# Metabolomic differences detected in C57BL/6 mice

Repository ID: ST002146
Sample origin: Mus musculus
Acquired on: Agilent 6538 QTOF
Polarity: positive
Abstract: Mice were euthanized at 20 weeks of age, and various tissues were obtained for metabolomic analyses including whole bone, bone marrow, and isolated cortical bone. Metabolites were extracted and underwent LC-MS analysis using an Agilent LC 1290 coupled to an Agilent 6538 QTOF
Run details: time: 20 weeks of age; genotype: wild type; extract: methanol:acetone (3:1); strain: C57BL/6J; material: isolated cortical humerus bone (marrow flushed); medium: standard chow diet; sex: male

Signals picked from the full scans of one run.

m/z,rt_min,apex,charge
172.856,18.46,1.8e3,-
224.909,18.46,1.2e3,-
144.990,18.46,1.2e3,-
196.962,18.46,1.2e3,-
209.978,18.48,1.3e3,-
220.932,18.51,2.0e3,-
133.924,18.55,3.5e3,-
205.905,18.55,1.3e3,-
181.981,18.57,6.1e3,-
192.937,18.57,4.7e3,-
231.249,18.60,1.2e3,-
137.962,18.62,3.2e3,-
126.965,18.62,2.1e3,-
111.943,18.62,2.1e3,-
143.991,18.62,2.0e3,-
178.903,18.62,1.4e3,-
138.994,18.64,2.8e3,-
214.915,18.66,3.9e3,-
130.922,18.66,3.0e3,-
128.948,18.69,3.7e3,-
143.995,18.69,1.4e3,-
224.909,18.69,1.2e3,-
107.947,18.71,8.7e3,-
244.915,18.71,3.5e3,-
158.976,18.71,2.7e3,-
172.861,18.71,1.7e3,-
125.984,18.78,2.1e3,-
126.961,18.78,1.8e3,-
226.901,18.78,1.6e3,-
178.024,18.82,1.6e3,-
120.964,18.85,8.2e3,-
168.933,18.85,2.6e3,-
110.056,18.85,1.4e3,-
158.972,18.87,2.6e3,-
201.883,18.87,1.6e3,-
239.234,18.87,1.4e3,-
162.903,18.87,1.3e3,-
149.901,18.89,2.2e3,-
99.998,18.89,1.8e3,-
285.276,18.89,1.8e3,-
230.884,18.91,4.9e3,-
208.906,18.91,2.2e3,-
1221.975,18.91,2.2e3,-
204.889,18.91,1.4e3,-
123.962,18.94,7.5e3,-
226.948,18.94,2.1e3,-
209.978,18.94,1.5e3,-
193.923,18.96,1.5e3,-
137.106,18.98,1.6e3,-
150.912,18.98,1.5e3,-
133.004,18.98,1.5e3,-
134.940,19.03,2.3e3,-
220.932,19.03,1.9e3,-
172.856,19.05,1.7e3,-
166.936,19.07,3.5e3,-
138.101,19.07,1.9e3,-
133.008,19.07,1.5e3,-
285.276,19.10,2.1e3,-
204.884,19.10,1.7e3,-
290.932,19.10,1.2e3,-
1543.934,19.14,1.3e3,-
139.959,19.14,1.3e3,-
100.928,19.16,9.3e3,-
175.915,19.16,1.6e3,-
250.174,19.16,1.4e3,-
151.918,19.16,1.2e3,-
141.953,19.19,9.3e3,-
114.955,19.19,4.1e3,-
285.271,19.19,2.4e3,-
105.008,19.19,1.7e3,-
159.965,19.19,1.3e3,-
147.953,19.21,1.2e3,-
164.992,19.23,3.6e3,-
149.042,19.23,2.5e3,-
178.024,19.23,1.7e3,-
267.113,19.25,1.3e3,-
210.901,19.25,1.2e3,-
168.951,19.28,2.6e3,-
150.933,19.28,1.8e3,-
137.962,19.30,2.8e3,-
305.239,19.30,1.5e3,-
152.901,19.30,1.3e3,-
266.954,19.30,1.3e3,-
136.996,19.32,6.4e3,-
126.961,19.32,2.9e3,-
191.938,19.32,2.2e3,-
270.912,19.32,1.5e3,-
172.861,19.35,2.0e3,-
115.956,19.37,8.9e3,-
158.972,19.37,3.1e3,-
143.991,19.37,1.4e3,-
116.973,19.39,4.0e3,-
244.910,19.39,2.6e3,-
193.991,19.39,1.6e3,-
297.164,19.39,1.5e3,-
137.958,19.44,2.4e3,-
173.076,19.44,1.7e3,-
109.099,19.44,1.6e3,-
369.345,19.46,1.4e3,-
220.932,19.48,1.7e3,-
